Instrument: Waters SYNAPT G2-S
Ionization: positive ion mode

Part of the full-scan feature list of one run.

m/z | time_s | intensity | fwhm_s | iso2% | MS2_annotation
124.040 | 100 | 1.1e4 | 36 | - |
181.097 | 100 | 8.1e3 | 15 | - |
150.092 | 100 | 6.7e3 | 20 | - |
152.034 | 100 | 6.4e3 | 20 | - |
245.151 | 100 | 5.5e3 | 26 | - |
180.103 | 100 | 5.2e3 | 29 | - |
226.069 | 100 | 3.3e3 | 33 | - |
213.076 | 100 | 3.3e3 | 15 | - |
229.068 | 100 | 2.9e3 | 20 | - |
301.089 | 100 | 2.0e3 | 12 | - |
357.079 | 100 | 1.9e3 | 20 | - |
242.047 | 100 | 1.6e3 | 12 | - |
167.057 | 103 | 1.7e5 | 13 | - |
120.081 | 103 | 1.2e5 | 17 | - | C8H10N+
231.085 | 103 | 4.4e4 | 17 | - |
121.029 | 103 | 4.0e4 | 20 | - |
182.080 | 103 | 3.4e4 | 17 | - |
166.086 | 103 | 2.4e4 | 22 | - |
247.108 | 103 | 2.0e4 | 24 | - | C13H15N2O3+
327.069 | 103 | 1.8e4 | 17 | - |
110.035 | 103 | 1.7e4 | 13 | - |
103.055 | 103 | 1.3e4 | 17 | - |
218.043 | 103 | 1.1e4 | 17 | - |
230.081 | 103 | 6.8e3 | 20 | - |
223.107 | 103 | 6.3e3 | 22 | - |
288.145 | 103 | 5.5e3 | 17 | - |
129.055 | 103 | 5.4e3 | 22 | - |
230.139 | 103 | 4.6e3 | 20 | - |
198.076 | 103 | 3.9e3 | 17 | - |
226.119 | 103 | 3.4e3 | 17 | - |
209.092 | 103 | 3.3e3 | 29 | - |
270.096 | 103 | 3.0e3 | 13 | - |
224.067 | 103 | 2.6e3 | 17 | - |
210.076 | 103 | 2.5e3 | 49 | - |
180.089 | 108 | 2.1e5 | 12 | - | C7H10N5O+
206.045 | 108 | 3.9e4 | 26 | - |
148.113 | 108 | 3.3e4 | 14 | - |
137.046 | 108 | 2.0e4 | 17 | - |
201.124 | 108 | 1.8e4 | 21 | - |
221.092 | 108 | 1.7e4 | 17 | - |
319.136 | 108 | 1.7e4 | 24 | - |
169.098 | 108 | 1.4e4 | 17 | - |
136.062 | 108 | 1.3e4 | 17 | - |
154.050 | 108 | 1.3e4 | 17 | - |
100.076 | 108 | 1.3e4 | 17 | - |
254.102 | 108 | 1.0e4 | 17 | - |
256.118 | 108 | 9.8e3 | 17 | - |
229.119 | 108 | 9.1e3 | 21 | - |
178.050 | 108 | 8.7e3 | 22 | - |
192.102 | 108 | 7.9e3 | 17 | - |
199.108 | 108 | 7.3e3 | 17 | - |
107.049 | 108 | 6.6e3 | 17 | - |
164.107 | 108 | 6.0e3 | 22 | - |
153.055 | 108 | 5.9e3 | 17 | - |
208.097 | 108 | 5.7e3 | 17 | - |
211.108 | 108 | 5.5e3 | 29 | - |
212.091 | 108 | 5.4e3 | 33 | - |
267.079 | 108 | 5.0e3 | 29 | - |
379.190 | 108 | 5.0e3 | 21 | - |
200.129 | 108 | 4.6e3 | 26 | - |
269.112 | 108 | 3.9e3 | 24 | - |
182.118 | 108 | 3.2e3 | 29 | - |
220.062 | 108 | 2.7e3 | 12 | - |
170.118 | 108 | 2.5e3 | 22 | - |
140.071 | 108 | 2.3e3 | 46 | - |
224.092 | 108 | 1.9e3 | 55 | - |
135.031 | 108 | 1.9e3 | 17 | - |
326.161 | 108 | 1.8e3 | 47 | - |
168.102 | 108 | 1.6e3 | 38 | - |
302.160 | 112 | 7.6e4 | 14 | - |
247.129 | 112 | 2.8e4 | 17 | - |
302.196 | 112 | 2.8e4 | 21 | - |
132.045 | 112 | 2.1e4 | 26 | - |
174.091 | 112 | 1.8e4 | 17 | - |
304.150 | 112 | 1.4e4 | 12 | - |
285.145 | 112 | 1.2e4 | 17 | - |
116.071 | 112 | 9.1e3 | 34 | - |
184.097 | 112 | 8.7e3 | 17 | - |
240.123 | 112 | 8.4e3 | 17 | - |
171.064 | 112 | 7.6e3 | 14 | - |
217.105 | 112 | 7.5e3 | 14 | - |
267.133 | 112 | 7.2e3 | 21 | - |
126.092 | 112 | 7.0e3 | 17 | - |
286.141 | 112 | 6.5e3 | 21 | - |
152.107 | 112 | 4.6e3 | 17 | - |
194.118 | 112 | 4.5e3 | 17 | - |
125.071 | 112 | 4.2e3 | 21 | - |
255.134 | 112 | 4.1e3 | 26 | - |
178.087 | 112 | 3.9e3 | 21 | - |
155.070 | 112 | 3.9e3 | 29 | - |
218.082 | 112 | 3.2e3 | 29 | - |
286.071 | 112 | 2.9e3 | 38 | - |
301.120 | 112 | 2.9e3 | 26 | - |
251.102 | 112 | 2.8e3 | 29 | - |
299.110 | 112 | 2.4e3 | 24 | - |
234.077 | 112 | 2.3e3 | 43 | - |
241.119 | 112 | 2.3e3 | 38 | - |
357.176 | 112 | 2.1e3 | 26 | - |
241.068 | 112 | 1.9e3 | 26 | - |
222.113 | 112 | 1.8e3 | 50 | - |
173.056 | 112 | 1.7e3 | 24 | - |
193.098 | 112 | 1.7e3 | 33 | - |
186.020 | 112 | 1.7e3 | 24 | - |
169.134 | 112 | 1.6e3 | 29 | - |
181.072 | 117 | 9.0e5 | 12 | - |
188.071 | 117 | 7.9e5 | 12 | - |
146.060 | 117 | 3.2e5 | 16 | - |
211.057 | 117 | 2.0e5 | 12 | - |
205.097 | 117 | 1.0e5 | 16 | - |
144.081 | 117 | 9.6e4 | 29 | - |
118.065 | 117 | 8.1e4 | 16 | - |
136.039 | 117 | 3.3e4 | 24 | - |
143.072 | 117 | 2.3e4 | 33 | - |
399.125 | 117 | 2.0e4 | 16 | - |
281.112 | 117 | 2.0e4 | 16 | - |
132.080 | 117 | 1.9e4 | 16 | - |
195.113 | 117 | 1.5e4 | 16 | - |
314.159 | 117 | 1.3e4 | 24 | - |
132.102 | 117 | 1.3e4 | 21 | - |
207.111 | 117 | 1.3e4 | 16 | - |
115.054 | 117 | 1.1e4 | 33 | - |
160.076 | 117 | 1.0e4 | 16 | - |
224.128 | 117 | 8.9e3 | 16 | - |
283.128 | 117 | 8.8e3 | 29 | - |
196.096 | 117 | 8.4e3 | 29 | - |
340.102 | 117 | 8.3e3 | 24 | - |
164.071 | 117 | 8.2e3 | 16 | - |
277.118 | 117 | 6.6e3 | 16 | - |
185.129 | 117 | 6.4e3 | 21 | - |
326.086 | 117 | 6.1e3 | 24 | - |
269.149 | 117 | 5.6e3 | 21 | - |
150.055 | 117 | 5.5e3 | 21 | - |
213.123 | 117 | 5.5e3 | 29 | - |
178.123 | 117 | 4.5e3 | 24 | - |
255.084 | 117 | 4.4e3 | 29 | - |
238.107 | 117 | 3.8e3 | 26 | - |
172.096 | 117 | 3.4e3 | 33 | - |
204.067 | 117 | 3.3e3 | 24 | - |
165.091 | 117 | 2.6e3 | 72 | - |
236.092 | 117 | 2.3e3 | 29 | - |
198.112 | 117 | 2.2e3 | 38 | - |
266.103 | 117 | 2.1e3 | 21 | - |
252.123 | 117 | 1.9e3 | 16 | - |
244.095 | 117 | 1.7e3 | 26 | - |
186.056 | 117 | 1.6e3 | 29 | - |
164.038 | 117 | 1.6e3 | 33 | - |
191.082 | 117 | 1.4e3 | 41 | - |
162.055 | 121 | 3.3e5 | 12 | - | C9H8NO2+
144.045 | 121 | 1.9e5 | 21 | - |
316.175 | 121 | 1.2e5 | 12 | - |
385.146 | 121 | 5.1e4 | 17 | - |
151.039 | 121 | 2.4e4 | 21 | - |
317.119 | 121 | 1.7e4 | 21 | - |
253.116 | 121 | 1.2e4 | 29 | - |
134.060 | 121 | 1.1e4 | 17 | - |
309.142 | 121 | 9.9e3 | 29 | - |
281.148 | 121 | 8.5e3 | 21 | - |
235.107 | 121 | 8.4e3 | 12 | - |
190.086 | 121 | 5.2e3 | 29 | - |
194.081 | 121 | 4.5e3 | 24 | - |
289.125 | 121 | 4.4e3 | 24 | - |
278.102 | 121 | 4.4e3 | 21 | - |
183.113 | 121 | 4.3e3 | 24 | - |
273.093 | 121 | 4.1e3 | 21 | - |
325.126 | 121 | 3.9e3 | 37 | - |
154.086 | 121 | 2.4e3 | 38 | - |
187.109 | 121 | 1.9e3 | 74 | - |
133.065 | 121 | 1.5e3 | 59 | - |
318.190 | 124 | 5.5e4 | 24 | - |
185.080 | 124 | 5.4e4 | 21 | - |
338.086 | 124 | 5.3e4 | 21 | - |
288.180 | 124 | 5.2e4 | 24 | - |
346.221 | 124 | 2.6e4 | 21 | - |
209.128 | 124 | 1.2e4 | 16 | - |
403.156 | 124 | 8.2e3 | 16 | - |
197.128 | 124 | 7.8e3 | 21 | - |
210.112 | 124 | 7.2e3 | 34 | - |
127.039 | 124 | 7.0e3 | 16 | - |
272.093 | 124 | 6.0e3 | 24 | - |
362.084 | 124 | 5.4e3 | 21 | - |
425.140 | 124 | 4.3e3 | 33 | - |
149.060 | 124 | 3.9e3 | 43 | - |
152.071 | 124 | 3.9e3 | 55 | - |
165.055 | 124 | 3.8e3 | 38 | - |
125.060 | 124 | 3.4e3 | 24 | - |
151.075 | 124 | 3.3e3 | 26 | - |
252.085 | 124 | 3.2e3 | 26 | - |
195.063 | 124 | 3.2e3 | 41 | - |
141.091 | 124 | 1.8e3 | 17 | - |
443.153 | 124 | 1.7e3 | 45 | - |
223.059 | 124 | 1.5e3 | 26 | - |
395.093 | 129 | 4.7e4 | 29 | - |
263.138 | 129 | 1.8e4 | 17 | - |
297.142 | 129 | 1.6e4 | 26 | - |
147.044 | 129 | 1.2e4 | 21 | - |
137.060 | 129 | 1.1e4 | 26 | - |
192.065 | 129 | 9.9e3 | 21 | - |
179.070 | 129 | 8.4e3 | 17 | - |
225.073 | 129 | 6.2e3 | 26 | - |
393.078 | 129 | 5.5e3 | 38 | - |
381.113 | 129 | 5.3e3 | 22 | - |
197.079 | 129 | 4.8e3 | 29 | - |
227.139 | 129 | 4.5e3 | 24 | - |
119.049 | 129 | 3.7e3 | 17 | - |
174.055 | 129 | 3.2e3 | 29 | - |
135.080 | 129 | 2.9e3 | 24 | - |
156.102 | 129 | 2.4e3 | 38 | - |
167.070 | 129 | 2.4e3 | 34 | - |
429.172 | 129 | 2.3e3 | 43 | - |
135.117 | 129 | 1.8e3 | 38 | - |
147.116 | 129 | 1.6e3 | 58 | - |
131.085 | 129 | 1.5e3 | 67 | - |
219.062 | 133 | 1.6e4 | 17 | - |
263.101 | 133 | 1.5e4 | 22 | - |
245.092 | 133 | 1.2e4 | 26 | - |
401.140 | 133 | 1.1e4 | 17 | - |
276.125 | 133 | 9.9e3 | 26 | - |
397.109 | 133 | 9.6e3 | 38 | - |
439.155 | 133 | 9.4e3 | 26 | - |
320.117 | 133 | 7.1e3 | 26 | - |
133.101 | 133 | 6.0e3 | 17 | - |
181.085 | 133 | 5.0e3 | 26 | - |
227.125 | 133 | 4.7e3 | 24 | - |
163.075 | 133 | 4.5e3 | 21 | - |
235.059 | 133 | 4.2e3 | 29 | - |
467.187 | 133 | 3.9e3 | 33 | - |
249.112 | 133 | 3.3e3 | 33 | - |
379.097 | 133 | 3.2e3 | 29 | - |
206.081 | 133 | 2.8e3 | 87 | - |
209.079 | 133 | 2.4e3 | 33 | - |
205.122 | 133 | 2.1e3 | 29 | - |
161.060 | 133 | 2.0e3 | 47 | - |
151.112 | 133 | 1.9e3 | 41 | - |
153.091 | 133 | 1.7e3 | 29 | - |
249.074 | 133 | 1.5e3 | 29 | - |
193.122 | 133 | 1.4e3 | 67 | - |
130.050 | 138 | 1.6e6 | 14 | - |
265.117 | 138 | 1.1e6 | 14 | 1 | C13H16N2O4 [M+H]+
136.076 | 138 | 2.1e5 | 17 | - |
129.066 | 138 | 2.0e5 | 14 | - |
247.107 | 138 | 1.7e5 | 26 | - |
118.065 | 138 | 1.3e5 | 14 | - |
147.077 | 138 | 1.1e5 | 14 | - |
105.034 | 138 | 6.3e4 | 17 | - |
219.113 | 138 | 4.8e4 | 22 | - |
220.097 | 138 | 3.4e4 | 17 | - |
123.044 | 138 | 1.5e4 | 17 | - |
328.102 | 138 | 7.3e3 | 21 | - |
180.065 | 138 | 6.2e3 | 26 | - |
145.028 | 138 | 3.7e3 | 17 | - |
243.134 | 142 | 7.0e4 | 17 | - |
279.133 | 142 | 3.4e4 | 24 | - |
226.107 | 142 | 3.2e4 | 17 | - |
251.139 | 142 | 1.4e4 | 33 | - |
225.123 | 142 | 1.2e4 | 29 | - |
425.176 | 142 | 1.2e4 | 24 | - |
148.112 | 142 | 9.1e3 | 17 | - |
192.103 | 142 | 8.6e3 | 21 | - |
281.099 | 142 | 6.5e3 | 26 | - |
237.073 | 142 | 5.6e3 | 26 | - |
211.131 | 142 | 4.7e3 | 17 | - |
262.108 | 142 | 4.0e3 | 38 | - |
199.095 | 142 | 3.2e3 | 42 | - |
441.171 | 142 | 3.2e3 | 41 | - |
209.153 | 142 | 3.1e3 | 33 | - |
183.101 | 142 | 2.8e3 | 53 | - |
332.076 | 142 | 2.7e3 | 21 | - |
315.133 | 142 | 1.9e3 | 33 | - |
431.220 | 147 | 3.6e4 | 16 | - |
283.115 | 147 | 1.9e4 | 16 | - |
285.130 | 147 | 1.8e4 | 24 | - |
350.086 | 147 | 1.6e4 | 16 | - |
342.190 | 147 | 8.9e3 | 34 | - |
427.192 | 147 | 7.5e3 | 29 | - |
326.195 | 147 | 6.8e3 | 26 | - |
223.094 | 147 | 4.8e3 | 16 | - |
323.105 | 147 | 3.6e3 | 26 | - |
274.069 | 147 | 3.6e3 | 21 | - |
138.091 | 147 | 2.9e3 | 54 | - |
306.135 | 147 | 2.8e3 | 16 | - |
279.084 | 147 | 2.7e3 | 24 | - |
255.121 | 147 | 1.9e3 | 24 | - |
353.083 | 147 | 1.6e3 | 17 | - |
302.196 | 150 | 1.5e5 | 17 | - |
239.089 | 150 | 2.1e4 | 17 | - |
391.099 | 150 | 1.7e4 | 17 | - |
177.054 | 150 | 1.3e4 | 33 | - |
367.135 | 150 | 1.1e4 | 26 | - |
199.021 | 150 | 5.6e3 | 50 | - |
304.117 | 150 | 4.4e3 | 34 | - |
294.170 | 150 | 3.9e3 | 25 | - |
191.106 | 150 | 3.4e3 | 74 | - |
236.130 | 150 | 2.2e3 | 67 | - |
194.117 | 150 | 2.0e3 | 17 | - |
121.101 | 150 | 1.7e3 | 67 | - |
333.062 | 150 | 1.5e3 | 116 | - |
203.069 | 150 | 1.5e3 | 12 | - |
225.110 | 154 | 6.2e4 | 16 | - |
135.044 | 154 | 5.9e4 | 16 | - |
146.060 | 154 | 4.6e4 | 16 | - |
369.151 | 154 | 1.8e4 | 16 | - |
383.130 | 154 | 9.1e3 | 63 | - |
269.135 | 154 | 6.8e3 | 17 | - |
306.096 | 154 | 4.0e3 | 16 | - |
153.054 | 154 | 3.6e3 | 24 | - |
371.130 | 154 | 3.4e3 | 16 | - |
149.096 | 154 | 3.2e3 | 55 | - |
309.130 | 154 | 3.0e3 | 38 | - |
195.137 | 154 | 2.4e3 | 29 | - |
167.106 | 154 | 2.3e3 | 46 | - |
235.131 | 154 | 2.3e3 | 24 | - |
251.125 | 154 | 2.2e3 | 38 | - |
471.218 | 154 | 2.1e3 | 38 | - |
205.085 | 154 | 2.0e3 | 33 | - |
263.089 | 154 | 2.0e3 | 24 | - |
107.085 | 154 | 1.8e3 | 41 | - |
288.084 | 159 | 2.9e4 | 17 | - |
211.144 | 159 | 2.8e4 | 24 | - | C11H19N2O2+
328.211 | 159 | 2.0e4 | 17 | - |
241.104 | 159 | 1.8e4 | 17 | - |
260.185 | 159 | 9.7e3 | 17 | - |
266.102 | 159 | 6.7e3 | 13 | - |
242.080 | 159 | 6.0e3 | 25 | - |
387.125 | 159 | 5.1e3 | 17 | - |
423.161 | 159 | 4.4e3 | 29 | - |
119.086 | 159 | 3.1e3 | 67 | - |
137.096 | 159 | 2.0e3 | 46 | - |
130.065 | 162 | 1.8e5 | 13 | - | C9H8N+
374.083 | 162 | 1.6e5 | 13 | - |
176.070 | 162 | 8.4e4 | 17 | - | C10H10NO2+
235.169 | 162 | 7.0e4 | 20 | - | C15H23O2+
429.210 | 162 | 2.0e4 | 17 | - | C21H33O9+
177.127 | 162 | 1.7e4 | 17 | - |
451.192 | 162 | 1.7e4 | 17 | - |
411.199 | 162 | 1.6e4 | 17 | - |
297.144 | 162 | 1.1e4 | 29 | - |
225.148 | 162 | 4.8e3 | 131 | - |
218.080 | 162 | 4.4e3 | 17 | - |
207.137 | 162 | 3.1e3 | 17 | - |
238.107 | 162 | 3.0e3 | 25 | - |
189.127 | 162 | 1.6e3 | 29 | - |
232.985 | 167 | 2.5e4 | 17 | - |
442.979 | 167 | 7.9e3 | 17 | - |
226.968 | 167 | 6.4e3 | 17 | - |
109.065 | 167 | 5.5e3 | 20 | - |
287.000 | 167 | 3.3e3 | 17 | - |
267.995 | 167 | 3.1e3 | 17 | - |
179.986 | 167 | 2.3e3 | 17 | - |
193.085 | 167 | 2.3e3 | 62 | - |
163.006 | 167 | 1.8e3 | 17 | - |
344.206 | 171 | 8.6e4 | 17 | - |
397.109 | 171 | 1.8e4 | 25 | - |
221.078 | 171 | 7.9e3 | 29 | - |
163.075 | 171 | 4.6e3 | 17 | - |
421.145 | 171 | 1.8e3 | 34 | - |
279.131 | 175 | 3.9e5 | 15 | - |
257.149 | 175 | 3.5e5 | 15 | - |
305.110 | 175 | 5.0e4 | 20 | - |
240.123 | 175 | 3.9e4 | 20 | - |
130.050 | 175 | 3.4e4 | 15 | - |
399.124 | 175 | 1.8e4 | 15 | - |
316.211 | 175 | 1.8e4 | 29 | - |
129.066 | 175 | 1.4e4 | 15 | - |
137.060 | 175 | 9.8e3 | 15 | - |
427.191 | 175 | 9.2e3 | 15 | - |
111.080 | 175 | 7.7e3 | 24 | - |
223.094 | 175 | 6.3e3 | 32 | - |
307.114 | 175 | 4.2e3 | 15 | - |
175.148 | 175 | 3.9e3 | 15 | - |
263.127 | 175 | 3.0e3 | 24 | - |
302.141 | 179 | 2.4e4 | 17 | - |
483.145 | 179 | 1.3e4 | 20 | - |
207.100 | 179 | 1.2e4 | 17 | - |
239.089 | 179 | 1.1e4 | 20 | - |
197.080 | 179 | 6.0e3 | 12 | - |
455.223 | 179 | 3.9e3 | 29 | - |
189.090 | 179 | 3.6e3 | 17 | - |
367.136 | 179 | 3.0e3 | 20 | - |
235.095 | 179 | 2.3e3 | 25 | - |
161.096 | 179 | 2.2e3 | 34 | - |
251.126 | 179 | 2.2e3 | 24 | - |
249.110 | 179 | 1.9e3 | 32 | - |
275.128 | 179 | 1.7e3 | 24 | - |
295.150 | 179 | 1.5e3 | 20 | - |
433.235 | 182 | 9.4e4 | 12 | - |
385.145 | 182 | 7.7e3 | 20 | - |
453.207 | 182 | 6.2e3 | 20 | - |
265.104 | 182 | 6.0e3 | 20 | - |
123.080 | 182 | 5.4e3 | 15 | - |
151.075 | 182 | 4.9e3 | 15 | - |
467.152 | 182 | 4.0e3 | 24 | - |
209.079 | 182 | 3.1e3 | 20 | - |
323.156 | 182 | 3.0e3 | 20 | - |
253.142 | 182 | 2.4e3 | 15 | - |
141.090 | 182 | 2.4e3 | 20 | - |
239.126 | 182 | 1.9e3 | 34 | - |
325.160 | 182 | 1.5e3 | 20 | - |
267.120 | 187 | 1.2e4 | 17 | - |
209.115 | 187 | 5.5e3 | 12 | - |
471.217 | 187 | 3.1e3 | 24 | - |
